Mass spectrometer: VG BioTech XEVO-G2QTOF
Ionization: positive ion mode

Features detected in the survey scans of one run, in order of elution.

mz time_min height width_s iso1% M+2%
342.210 3.97 3.5e2 1 - -
627.167 3.97 3.4e2 1 - -
489.174 3.97 4.2e2 1 - -
433.120 3.97 3.9e2 1 40 -
211.133 3.97 4.0e2 2 - -
632.212 3.97 5.8e2 1 - -
916.244 3.98 4.7e2 4 - -
535.141 3.98 3.6e2 2 - -
253.149 3.98 6.2e2 1 - -
224.168 3.98 4.2e2 1 - -
289.166 3.98 4.0e2 3 - -
158.002 3.98 6.4e2 5 - -
503.195 3.98 3.9e2 1 - -
225.148 3.98 3.4e2 1 - -
632.217 3.99 7.5e2 1 - -
235.130 3.99 4.2e2 2 - -
186.956 3.99 4.4e2 2 - -
632.204 3.99 3.9e2 1 - -
371.203 4.00 7.2e2 3 - -
130.007 4.00 4.4e2 3 - -
210.154 4.00 3.6e2 3 - -
206.082 4.00 8.3e2 1 18 -
227.164 4.00 5.0e2 2 - -
343.081 4.01 9.3e2 3 21 -
128.950 4.01 4.6e2 1 - -
225.146 4.01 3.5e2 2 - -
857.350 4.01 4.7e2 2 - -
355.101 4.01 4.5e2 3 - -
611.152 4.01 4.3e2 1 - -
653.252 4.02 4.1e2 1 - -
206.080 4.02 5.6e2 1 - -
611.172 4.02 4.3e2 1 - -
224.160 4.03 3.5e2 1 - -
284.129 4.03 5.3e2 1 - -
355.104 4.03 4.4e2 3 - -
111.020 4.04 5.3e2 8 - -
110.020 4.04 5.1e2 5 - -
128.951 4.04 4.5e2 3 - -
227.165 4.04 5.1e2 2 - -
611.166 4.04 4.8e2 1 - -
734.127 4.04 4.6e2 1 - -
733.927 4.05 3.7e2 1 - -
653.244 4.05 4.2e2 2 - -
169.975 4.05 3.9e2 2 - -
284.130 4.05 4.2e2 1 - -
227.180 4.05 6.2e2 1 - -
611.172 4.05 4.3e2 1 - -
572.270 4.06 4.5e2 2 - -
186.954 4.06 3.6e2 1 - -
517.140 4.06 3.6e2 1 - -
516.186 4.07 4.3e2 1 - -
355.092 4.07 3.4e2 1 - -
518.014 4.07 4.2e2 1 - -
289.072 4.07 3.6e2 1 - -
503.055 4.07 7.4e2 2 33 -
175.148 4.07 4.6e2 1 - -
182.190 4.07 9.1e2 4 - -
301.036 4.08 8.3e2 2 - -
302.039 4.08 6.6e2 2 - -
227.166 4.08 5.5e2 1 - -
289.068 4.09 5.5e2 2 - -
606.270 4.09 5.4e2 1 - -
301.029 4.10 4.3e2 1 - -
211.168 4.10 4.3e2 3 - -
448.099 4.11 5.6e2 2 - -
371.200 4.11 4.1e2 1 - -
207.139 4.11 3.4e2 1 - -
447.089 4.12 5.6e2 1 - -
900.212 4.12 4.5e2 0 - -
371.206 4.12 6.5e2 2 25 -
137.095 4.12 4.2e2 1 - -
450.059 4.12 3.6e2 2 - -
133.101 4.12 7.4e2 2 - -
1345.314 4.13 4.3e2 1 - -
110.020 4.13 5.7e2 6 - -
1345.307 4.13 4.3e2 1 - -
285.040 4.14 5.0e2 4 - -
175.146 4.14 6.9e2 1 - -
666.225 4.14 6.5e2 2 46 -
447.089 4.15 6.5e2 3 - -
544.043 4.15 3.5e2 2 - -
110.018 4.15 4.8e2 1 - -
193.158 4.15 7.6e2 3 - -
643.182 4.15 4.0e2 1 - -
447.097 4.16 5.0e2 2 - -
476.194 4.16 3.5e2 2 - -
314.136 4.16 3.4e2 3 - -
224.164 4.16 3.5e2 1 - -
452.113 4.16 4.2e2 2 - -
182.987 4.16 3.5e2 3 - -
839.295 4.16 4.4e2 3 44 -
643.166 4.17 8.4e2 3 - -
625.148 4.17 4.0e2 2 - -
169.977 4.19 3.5e2 3 - -
347.124 4.19 3.3e2 3 - -
643.173 4.19 5.0e2 1 35 -
671.158 4.19 9.2e2 2 - -
821.289 4.19 6.7e2 3 - -
506.205 4.19 5.4e2 2 - -
315.135 4.20 7.2e2 3 - -
506.197 4.20 6.7e2 2 - -
613.191 4.20 6.5e2 3 - -
654.152 4.20 4.7e2 1 - -
221.153 4.20 3.6e2 3 - -
158.002 4.20 7.4e2 9 - -
613.199 4.20 8.4e2 2 - -
582.215 4.21 6.0e2 1 - -
224.164 4.21 3.5e2 2 - -
128.950 4.21 3.4e2 1 - -
344.149 4.21 5.6e2 2 - -
549.175 4.21 5.0e2 1 - -
207.139 4.21 3.8e2 1 - -
653.148 4.22 5.1e2 1 44 -
315.134 4.22 3.8e2 1 - -
191.145 4.22 3.6e2 0 - -
613.195 4.22 7.2e2 1 - -
835.287 4.22 6.6e2 2 37 16
595.162 4.22 4.4e2 1 - -
186.956 4.22 4.1e2 3 - -
451.118 4.22 7.9e2 1 - -
163.110 4.22 4.5e2 2 - -
128.948 4.22 4.3e2 0 - -
835.276 4.23 6.4e2 2 - -
636.252 4.24 3.7e2 2 - -
625.174 4.24 5.6e2 2 - -
191.140 4.24 3.8e2 1 - -
414.234 4.24 3.7e2 1 - -
111.020 4.24 5.2e2 7 - -
130.966 4.24 3.9e2 4 - -
834.265 4.25 6.1e2 1 65 -
705.245 4.25 5.5e2 1 - -
435.162 4.25 3.9e2 1 - -
163.038 4.25 5.5e2 9 - -
652.235 4.25 3.5e2 1 - -
371.145 4.26 3.3e2 2 - -
705.232 4.26 9.5e2 2 - -
451.116 4.26 4.2e2 1 - -
169.977 4.26 4.4e2 2 - -
301.038 4.26 3.3e2 1 - -
552.119 4.26 3.5e2 1 - -
706.239 4.26 4.1e2 2 - -
451.113 4.26 4.0e2 1 - -
225.147 4.27 4.1e2 0 - -
207.138 4.27 4.3e2 4 - -
581.213 4.28 6.0e2 1 - -
233.114 4.28 3.6e2 2 - -
405.127 4.28 4.4e2 1 - -
191.141 4.28 6.8e2 1 - -
372.207 4.28 6.2e2 1 - -
233.117 4.29 5.4e2 2 - -
483.200 4.29 3.6e2 1 - -
225.150 4.29 4.4e2 3 - -
493.192 4.29 4.4e2 1 - -
547.217 4.29 3.9e2 1 - -
151.111 4.29 8.1e2 3 - -
197.116 4.29 6.6e2 3 - -
251.128 4.30 4.9e2 2 - -
303.052 4.30 4.4e2 1 - -
287.059 4.30 4.2e2 1 - -
237.148 4.30 3.9e2 3 - -
493.187 4.30 4.5e2 1 35 -
511.194 4.30 6.4e2 2 - -
611.168 4.30 6.0e2 4 - -
530.214 4.30 5.0e2 2 - -
133.099 4.30 4.4e2 0 - -
372.211 4.31 4.8e2 2 - -
501.213 4.31 4.1e2 1 - -
233.118 4.31 3.6e2 1 - -
580.190 4.32 6.2e2 1 - -
511.191 4.32 6.1e2 1 - -
656.173 4.32 5.8e2 4 - -
841.347 4.32 4.1e2 2 40 -
163.039 4.32 6.2e2 3 - -
401.156 4.32 3.7e2 2 15 -
529.210 4.33 9.2e2 1 - -
650.229 4.33 9.4e2 3 - -
207.140 4.33 4.3e2 1 - -
303.044 4.33 3.8e2 1 - -
450.101 4.33 4.6e2 1 - -
169.977 4.33 3.4e2 3 - -
207.136 4.34 4.3e2 0 - -
565.158 4.34 3.5e2 2 - -
511.196 4.34 6.2e2 2 - -
650.217 4.34 5.8e2 1 - -
563.196 4.35 3.5e2 1 - -
563.189 4.35 3.4e2 1 - -
565.148 4.35 3.4e2 1 - -
655.157 4.35 8.0e2 0 - -
636.242 4.35 3.4e2 1 - -
484.210 4.36 4.5e2 1 - -
636.255 4.36 3.9e2 3 - -
565.166 4.36 4.1e2 1 - -
149.131 4.36 7.8e2 3 - -
533.212 4.36 3.5e2 3 - -
173.131 4.37 5.4e2 2 - -
163.147 4.37 3.7e2 2 - -
688.271 4.37 4.8e2 1 - -
425.128 4.37 3.4e2 1 - -
254.151 4.37 3.4e2 1 - -
173.135 4.38 3.5e2 1 - -
563.189 4.38 5.8e2 1 - -
130.965 4.38 4.9e2 1 - -
163.038 4.38 5.0e2 1 - -
424.114 4.38 4.3e2 2 - -
372.214 4.38 3.7e2 1 - -
303.051 4.38 3.6e2 3 - -
128.950 4.38 3.6e2 2 - -
563.201 4.39 6.7e2 2 - -
416.269 4.39 3.9e2 1 - -
563.193 4.40 6.2e2 1 - -
210.155 4.40 5.4e2 1 - -
141.091 4.40 4.3e2 4 - -
448.216 4.40 5.3e2 2 - -
606.259 4.41 9.2e2 1 - -
111.019 4.41 7.0e2 3 - -
371.200 4.41 5.1e2 1 - -
251.128 4.41 4.3e2 2 - -
582.205 4.42 3.8e2 1 45 -
469.143 4.42 7.1e2 2 - -
409.167 4.42 4.7e2 1 - -
606.273 4.42 4.2e2 1 - -
251.126 4.42 5.3e2 3 - -
479.124 4.43 7.2e2 1 33 -
375.237 4.43 5.8e2 2 - -
192.146 4.43 5.8e2 3 - -
1019.412 4.43 5.0e2 1 - -
110.020 4.43 4.1e2 1 - -
130.008 4.43 4.5e2 1 - -
210.157 4.43 8.9e2 3 - -
469.148 4.43 5.9e2 0 - -
450.114 4.43 5.7e2 1 - -
606.253 4.43 5.2e2 1 - -
1018.407 4.43 7.7e2 2 - -
151.110 4.43 4.6e2 0 - -
610.161 4.43 3.8e2 1 - -
651.215 4.44 6.7e2 2 - -
416.269 4.44 4.9e2 1 36 -
163.149 4.44 3.6e2 1 - -
471.150 4.44 3.5e2 1 - -
1018.421 4.44 5.3e2 1 - -
448.219 4.44 4.5e2 1 48 -
834.262 4.44 4.2e2 1 77 30
579.189 4.44 7.8e2 1 - -
287.057 4.45 3.9e2 1 - -
469.145 4.45 3.5e2 2 - -
251.130 4.45 4.4e2 2 - -
253.142 4.45 4.8e2 1 - -
745.136 4.45 3.5e2 1 - -
210.155 4.46 8.0e2 1 - -
499.191 4.46 5.0e2 1 - -
233.120 4.46 3.9e2 3 - -
610.166 4.46 6.9e2 3 47 -
130.966 4.46 4.0e2 3 - -
186.954 4.46 3.9e2 3 - -
110.020 4.47 4.9e2 3 - -
583.224 4.47 4.1e2 2 - -
219.120 4.47 4.6e2 1 42 -
565.206 4.47 3.7e2 1 - -
586.241 4.48 4.9e2 1 - -
251.125 4.48 3.6e2 1 - -
186.961 4.48 3.5e2 1 - -
163.040 4.48 4.4e2 3 - -
607.277 4.48 3.4e2 2 - -
588.262 4.48 7.6e2 2 25 -
535.109 4.48 4.5e2 3 - -
606.286 4.48 3.9e2 1 - -
835.292 4.49 8.5e2 3 - -
583.219 4.49 6.5e2 0 35 -
137.098 4.49 4.3e2 1 - -
606.264 4.49 6.9e2 2 24 -
219.118 4.49 4.5e2 2 42 -
609.151 4.49 4.7e2 1 - -
294.637 4.49 5.8e2 1 - -
169.978 4.49 3.5e2 5 - -
583.233 4.50 3.9e2 1 - -
650.205 4.50 4.3e2 1 - -
588.271 4.50 6.1e2 1 - -
637.269 4.50 3.7e2 1 50 -
272.064 4.50 5.5e2 2 - -
836.277 4.51 4.1e2 2 - -
371.205 4.51 6.5e2 0 - -
604.272 4.51 6.0e2 1 - -
594.312 4.52 8.8e2 2 - -
834.263 4.52 8.2e2 1 - -
631.202 4.52 4.4e2 3 - -
163.148 4.52 5.4e2 2 - -
211.172 4.52 5.2e2 0 - -
1019.412 4.52 4.7e2 1 - -
173.133 4.53 7.8e2 3 - -
138.099 4.53 4.1e2 2 - -
638.245 4.53 5.7e2 1 27 -
650.224 4.53 5.4e2 2 - -
424.118 4.53 5.3e2 1 - -
594.299 4.53 7.7e2 2 - -
741.410 4.53 6.1e2 1 - -
410.175 4.53 6.7e2 1 - -
410.154 4.53 3.6e2 1 - -
435.136 4.53 3.6e2 1 - -
594.327 4.53 6.0e2 1 - -
193.162 4.54 4.3e2 1 - -
163.151 4.54 3.8e2 1 - -
135.080 4.54 6.3e2 3 - -
173.137 4.54 6.2e2 1 - -
121.099 4.54 3.5e2 3 - -
1018.417 4.54 7.1e2 1 - -
193.158 4.54 5.3e2 2 - -
410.163 4.55 7.4e2 2 - -
778.263 4.55 4.3e2 2 28 -
158.006 4.55 4.7e2 1 - -
630.212 4.55 3.8e2 1 - -
434.115 4.55 7.6e2 1 28 -
163.146 4.55 3.4e2 1 - -
646.271 4.55 3.6e2 1 - -
424.112 4.56 4.9e2 1 - -
604.262 4.56 3.6e2 0 - -
757.196 4.56 3.6e2 1 34 -
629.145 4.56 4.1e2 2 - -
128.952 4.57 3.9e2 1 - -
111.021 4.57 5.4e2 1 - -
182.986 4.57 3.8e2 1 - -
186.957 4.57 4.1e2 3 - -
301.071 4.57 8.8e2 3 - -
405.128 4.57 4.3e2 3 - -
253.145 4.58 6.8e2 1 - -
130.967 4.58 4.2e2 4 - -
169.978 4.58 4.2e2 1 - -
465.141 4.58 4.3e2 1 - -
128.951 4.58 3.5e2 4 - -
706.223 4.59 4.1e2 1 - -
651.232 4.59 4.5e2 2 - -
636.241 4.59 3.7e2 2 - -
706.247 4.59 4.1e2 1 - -
834.288 4.60 9.7e2 1 - -
745.221 4.60 6.2e2 1 - -
449.101 4.60 5.6e2 1 - -
465.138 4.60 5.4e2 1 - -
130.007 4.61 3.4e2 2 - -
706.232 4.61 4.5e2 1 - -
465.127 4.61 5.5e2 1 - -
169.973 4.61 4.0e2 1 - -
110.019 4.62 5.2e2 3 - -
835.273 4.62 4.9e2 2 - -
648.211 4.62 5.7e2 1 - -
608.286 4.62 3.4e2 1 - -
705.240 4.62 7.0e2 1 64 -
625.156 4.62 3.5e2 2 - -
236.144 4.62 3.7e2 2 - -
215.107 4.63 4.0e2 1 - -
163.040 4.63 3.9e2 1 - -
469.146 4.64 3.6e2 2 21 -
563.200 4.64 3.5e2 1 - -
629.155 4.64 3.9e2 1 - -
604.247 4.64 5.2e2 2 - -
251.129 4.64 3.9e2 1 - -
119.086 4.64 6.0e2 2 - -
423.105 4.64 4.3e2 2 32 -
205.123 4.64 3.3e2 2 - -
185.154 4.65 4.0e2 2 - -
450.115 4.65 3.8e2 1 - -
650.228 4.65 6.5e2 2 - -
233.115 4.65 3.9e2 1 - -
209.152 4.65 3.8e2 1 - -
465.187 4.66 5.9e2 2 25 -
233.121 4.66 4.8e2 2 - -
777.246 4.66 4.6e2 1 - -
635.223 4.66 6.0e2 3 - -
463.135 4.66 4.6e2 1 - -
625.161 4.66 3.9e2 1 - -
463.118 4.66 7.6e2 2 - -
649.220 4.66 8.0e2 3 - -
630.204 4.66 9.6e2 4 - -
469.143 4.66 4.5e2 0 - -
175.145 4.67 5.4e2 1 - -
112.018 4.67 4.2e2 3 - -
169.978 4.68 5.3e2 4 - -
182.983 4.68 3.4e2 3 - -
590.276 4.68 5.5e2 1 25 -
650.214 4.68 4.6e2 3 45 -
457.208 4.68 3.9e2 3 - -
631.205 4.68 4.2e2 3 - -
186.957 4.71 3.4e2 4 - -
818.290 4.72 6.0e2 1 - -
130.007 4.72 4.1e2 1 - -
545.211 4.72 5.4e2 1 - -
175.147 4.72 5.3e2 3 - -
834.274 4.73 4.4e2 2 - -
450.117 4.73 4.9e2 1 - -
527.199 4.73 4.6e2 1 - -
620.265 4.73 3.8e2 1 - -
209.155 4.73 6.4e2 1 - -
625.161 4.73 4.0e2 4 35 -
620.251 4.74 7.0e2 2 45 23
133.101 4.74 5.2e2 3 - -
527.190 4.74 5.9e2 4 - -
634.220 4.74 4.3e2 1 - -
604.253 4.74 3.4e2 0 - -
636.228 4.75 3.3e2 1 45 -
692.238 4.75 5.2e2 2 36 -
439.196 4.75 8.7e2 2 39 -
545.205 4.75 7.0e2 2 - -
